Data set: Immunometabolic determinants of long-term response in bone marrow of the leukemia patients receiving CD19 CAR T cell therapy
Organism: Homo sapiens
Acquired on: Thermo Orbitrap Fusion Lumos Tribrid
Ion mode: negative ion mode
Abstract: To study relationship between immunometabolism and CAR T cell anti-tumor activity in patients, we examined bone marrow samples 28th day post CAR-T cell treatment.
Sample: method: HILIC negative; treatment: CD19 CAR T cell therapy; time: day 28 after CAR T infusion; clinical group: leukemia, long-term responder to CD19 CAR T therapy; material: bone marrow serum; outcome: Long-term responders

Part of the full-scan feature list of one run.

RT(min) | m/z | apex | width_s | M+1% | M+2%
7.25 | 271.233 | 1.3e6 | 2 | - | -
7.25 | 180.067 | 9.4e5 | 3 | - | -
7.26 | 127.001 | 1.0e6 | 2 | - | -
7.26 | 362.081 | 4.4e5 | 2 | - | -
7.26 | 444.084 | 3.1e5 | 3 | - | -
7.26 | 205.119 | 2.8e5 | 2 | - | -
7.26 | 526.087 | 1.4e5 | 2 | - | -
7.27 | 534.138 | 1.0e6 | 3 | - | -
7.27 | 262.070 | 5.5e5 | 4 | - | -
7.27 | 616.141 | 4.5e5 | 2 | - | -
7.27 | 280.078 | 2.6e5 | 3 | - | -
7.27 | 698.145 | 2.4e5 | 2 | - | -
7.27 | 322.084 | 1.7e5 | 9 | - | -
7.28 | 156.053 | 7.6e5 | 4 | - | -
7.28 | 96.020 | 5.9e5 | 4 | - | -
7.28 | 442.069 | 3.2e5 | 2 | - | -
7.28 | 238.056 | 3.1e5 | 3 | - | -
7.28 | 320.059 | 1.8e5 | 3 | - | -
7.28 | 129.042 | 1.5e5 | 2 | - | -
7.29 | 114.056 | 8.5e5 | 3 | - | -
7.29 | 196.059 | 8.0e5 | 3 | - | -
7.29 | 360.066 | 3.3e5 | 2 | - | -
7.29 | 141.247 | 3.2e5 | 8 | - | -
7.29 | 524.071 | 3.0e5 | 3 | - | -
7.29 | 82.003 | 3.0e5 | 2 | - | -
7.30 | 223.030 | 1.1e6 | 7 | - | -
7.30 | 261.059 | 7.5e5 | 9 | - | -
7.30 | 473.331 | 1.3e5 | 13 | - | -
7.31 | 155.033 | 5.8e5 | 8 | - | -
7.31 | 116.972 | 5.4e5 | 8 | - | -
7.31 | 537.017 | 4.3e5 | 6 | - | -
7.31 | 280.979 | 2.7e5 | 8 | - | -
7.31 | 499.040 | 2.5e5 | 5 | - | -
7.31 | 235.020 | 1.4e5 | 4 | - | -
7.32 | 335.034 | 4.7e5 | 7 | - | -
7.32 | 417.037 | 4.3e5 | 6 | - | -
7.32 | 96.756 | 4.0e5 | 6 | - | -
7.32 | 308.031 | 3.9e5 | 6 | - | -
7.32 | 118.970 | 2.6e5 | 8 | - | -
7.32 | 139.235 | 2.2e5 | 8 | - | -
7.32 | 374.015 | 1.9e5 | 5 | - | -
7.32 | 444.986 | 1.8e5 | 7 | - | -
7.33 | 178.297 | 7.0e5 | 3 | - | -
7.33 | 253.031 | 5.2e5 | 6 | - | -
7.33 | 362.982 | 3.3e5 | 8 | - | -
7.34 | 82.003 | 3.5e5 | 5 | - | -
7.34 | 96.758 | 3.4e5 | 6 | - | -
7.35 | 455.014 | 7.5e5 | 6 | - | -
7.35 | 70.338 | 4.3e5 | 5 | - | -
7.35 | 401.042 | 3.6e5 | 5 | - | -
7.35 | 319.038 | 2.3e5 | 7 | - | -
7.35 | 117.257 | 2.1e5 | 5 | - | -
7.35 | 70.339 | 2.0e5 | 6 | - | -
7.35 | 619.022 | 2.0e5 | 7 | - | -
7.36 | 452.020 | 8.0e5 | 2 | - | -
7.36 | 370.017 | 6.7e5 | 2 | - | -
7.36 | 140.787 | 5.1e5 | 2 | - | -
7.36 | 76.256 | 4.4e5 | 7 | - | -
7.36 | 153.017 | 4.4e5 | 10 | - | -
7.36 | 76.257 | 4.3e5 | 7 | - | -
7.36 | 79.957 | 4.1e5 | 2 | - | -
7.36 | 209.004 | 4.0e5 | 8 | - | -
7.36 | 141.249 | 3.1e5 | 5 | - | -
7.36 | 240.081 | 2.9e5 | 14 | - | -
7.36 | 79.450 | 2.3e5 | 5 | - | -
7.36 | 117.260 | 2.3e5 | 6 | - | -
7.36 | 99.006 | 2.1e5 | 12 | - | -
7.37 | 238.093 | 1.3e6 | 5 | - | -
7.37 | 95.014 | 3.9e5 | 6 | - | -
7.37 | 142.027 | 2.7e5 | 4 | - | -
7.37 | 181.060 | 2.6e5 | 13 | - | -
7.37 | 343.062 | 1.9e5 | 9 | - | -
7.38 | 403.083 | 4.3e5 | 9 | - | -
7.38 | 201.038 | 3.8e5 | 10 | - | -
7.39 | 72.993 | 1.1e5 | 6 | - | -
7.40 | 119.017 | 5.2e5 | 3 | - | -
7.40 | 116.035 | 1.2e5 | 3 | - | -
7.40 | 123.116 | 8.7e4 | 11 | - | -
7.41 | 293.049 | 3.5e5 | 6 | - | -
7.41 | 146.046 | 1.3e5 | 3 | - | -
7.41 | 117.056 | 1.3e5 | 8 | - | -
7.41 | 304.185 | 1.3e5 | 6 | - | -
7.42 | 121.030 | 1.6e5 | 8 | - | -
7.42 | 223.082 | 9.9e4 | 57 | - | -
7.44 | 374.045 | 4.2e5 | 3 | - | -
7.44 | 276.992 | 1.7e5 | 5 | - | -
7.44 | 538.051 | 1.6e5 | 2 | - | -
7.44 | 620.054 | 1.0e5 | 3 | - | -
7.44 | 141.036 | 7.8e4 | 8 | - | -
7.44 | 314.024 | 7.2e4 | 2 | - | -
7.45 | 308.099 | 5.5e5 | 4 | 12 | -
7.45 | 456.048 | 3.8e5 | 3 | - | -
7.45 | 292.041 | 3.2e5 | 3 | - | -
7.45 | 358.995 | 1.3e5 | 6 | - | -
7.45 | 279.060 | 8.8e4 | 2 | - | -
7.45 | 375.179 | 6.9e4 | 5 | - | -
7.46 | 77.054 | 1.1e6 | 3 | - | -
7.46 | 119.035 | 9.5e5 | 10 | - | -
7.46 | 235.121 | 1.5e5 | 5 | - | -
7.46 | 294.051 | 1.0e5 | 4 | - | -
